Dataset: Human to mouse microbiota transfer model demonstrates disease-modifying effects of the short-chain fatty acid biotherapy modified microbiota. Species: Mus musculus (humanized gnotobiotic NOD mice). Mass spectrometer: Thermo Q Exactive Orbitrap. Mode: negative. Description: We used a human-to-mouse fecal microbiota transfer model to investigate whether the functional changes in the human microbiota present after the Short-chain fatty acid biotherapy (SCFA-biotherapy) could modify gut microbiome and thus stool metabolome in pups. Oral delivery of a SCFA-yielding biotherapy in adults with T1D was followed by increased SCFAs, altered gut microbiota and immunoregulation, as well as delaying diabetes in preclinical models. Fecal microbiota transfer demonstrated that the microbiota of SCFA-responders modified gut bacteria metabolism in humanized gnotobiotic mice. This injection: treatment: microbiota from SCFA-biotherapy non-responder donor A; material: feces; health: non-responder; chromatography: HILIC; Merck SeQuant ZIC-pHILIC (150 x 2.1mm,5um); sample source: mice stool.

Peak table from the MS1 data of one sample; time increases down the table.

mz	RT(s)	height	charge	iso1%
351.1219	674	2.4e5	-	-
202.0177	675	2.0e6	-	-
166.0543	675	1.6e6	-	-
204.0510	675	4.6e5	-	-
158.0280	675	3.4e5	-	-
326.1235	675	3.0e5	-	-
152.0351	675	2.7e5	-	-
421.1349	676	1.5e6	-	-
159.0373	676	6.1e5	-	-
180.0276	676	4.4e5	-	-
222.0980	676	3.1e5	-	-
113.0606	676	3.1e5	-	-
315.0707	676	2.9e5	-	-
242.0276	676	2.6e5	-	-
578.2187	677	7.4e5	-	-
188.0562	677	5.2e5	-	-
319.0816	678	2.5e6	1	12
319.0603	678	1.3e6	-	-
176.0020	678	5.1e5	-	-
281.1133	678	4.4e5	-	-
161.0817	678	3.5e5	-	-
467.1386	678	2.6e5	-	-
357.0816	678	2.5e5	-	-
189.0879	679	1.4e6	-	-
210.0769	679	1.3e6	-	-
300.1209	679	1.3e6	1	17
89.0241	679	9.9e5	-	-
449.1290	679	9.5e5	-	-
153.0190	679	5.4e5	-	-
236.1137	679	5.2e5	-	-
357.2249	679	4.9e5	-	-
215.0666	679	3.2e5	-	-
366.1376	679	2.6e5	-	-
355.1504	679	2.5e5	-	-
269.1141	680	1.1e6	-	-
156.0777	680	2.5e5	-	-
262.0718	681	1.3e6	-	-
355.1018	681	8.0e5	-	-
281.0884	681	6.2e5	-	-
292.1663	682	8.3e5	-	-
168.0663	682	4.0e5	-	-
171.0661	682	3.8e5	-	-
320.0990	682	1.3e6	1	17
150.0557	682	5.5e5	-	-
399.1757	682	5.0e5	-	-
259.1659	682	4.0e5	-	-
329.0854	682	3.7e5	-	-
245.1024	682	3.1e5	-	-
254.0951	682	2.8e5	-	-
432.1170	682	2.5e5	-	-
343.1175	683	6.5e5	-	-
359.2293	683	5.5e5	-	-
154.0572	683	3.6e5	-	-
710.3912	683	2.6e5	-	-
201.0514	684	2.2e6	-	-
282.0287	684	7.1e5	-	-
280.0936	684	3.3e5	-	-
347.0957	684	3.1e5	-	-
359.0969	684	3.0e5	-	-
365.1343	685	6.5e5	-	-
187.0246	685	4.3e5	-	-
408.1153	686	1.9e6	1	20
155.0460	686	1.8e6	-	-
278.1240	686	1.0e6	-	-
175.0246	686	5.6e5	-	-
273.1337	686	5.3e5	-	-
219.0871	686	3.5e5	-	-
294.0597	686	2.8e5	-	-
329.2189	687	1.1e6	1	21
184.0725	687	5.8e5	-	-
309.0281	687	3.3e5	-	-
349.1141	688	3.9e5	-	-
325.1525	688	3.6e5	-	-
87.0086	688	3.2e5	-	-
297.1086	688	3.0e5	-	-
239.0920	689	2.1e6	-	-
214.0827	689	4.2e5	-	-
740.4926	689	3.7e5	-	-
386.0922	689	3.1e5	-	-
430.0981	689	2.7e5	-	-
175.0610	690	1.9e6	1	9
172.0978	690	1.1e6	-	-
292.0494	690	9.4e5	-	-
349.0902	690	3.0e5	-	-
234.0981	690	2.5e5	-	-
514.3239	691	1.7e6	-	-
209.0122	691	1.1e6	-	-
150.0418	691	4.8e5	-	-
219.0983	691	4.6e5	-	-
353.0838	691	4.1e5	-	-
361.1258	691	3.8e5	-	-
276.0487	691	3.7e5	-	-
239.0671	691	3.3e5	-	-
275.1249	691	3.0e5	-	-
188.0926	691	2.7e5	-	-
495.1460	691	2.6e5	-	-
373.2083	691	2.5e5	-	-
227.0668	691	2.5e5	-	-
204.0871	692	7.4e5	-	-
389.1725	692	7.1e5	-	-
